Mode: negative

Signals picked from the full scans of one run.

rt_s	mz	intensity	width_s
508	137.009	4.0e1	8
508	127.875	7.4e0	4
508	147.891	5.1e0	5
509	174.878	1.9e1	10
509	101.941	1.3e1	4
509	173.932	7.7e0	6
510	171.938	8.1e0	5
511	178.982	1.1e1	6
511	125.877	9.4e0	12
511	183.023	1.5e1	4
511	172.867	8.1e0	6
512	173.876	1.7e1	3
512	511.257	8.1e0	3
512	577.130	7.1e0	4
512	307.860	5.1e0	4
512	104.934	7.1e0	4
513	174.875	1.7e1	4
513	114.939	1.5e1	14
513	206.978	2.8e1	11
514	161.903	6.7e0	3
514	117.935	2.4e1	5
514	123.903	5.1e0	7
514	263.884	4.1e0	4
515	137.012	4.4e1	44
515	134.990	1.7e1	6
515	110.950	8.1e0	3
515	145.934	2.2e1	3
516	101.939	1.5e1	3
516	183.019	1.4e1	4
516	171.933	7.0e0	4
517	355.032	6.9e0	5
517	218.873	1.3e1	5
518	378.795	6.1e0	5
518	101.935	1.5e1	3
518	173.931	6.4e0	2
520	118.929	8.4e0	5
520	162.986	2.2e1	13
521	127.873	6.1e0	4
521	171.943	4.2e0	3
521	145.932	3.1e1	3
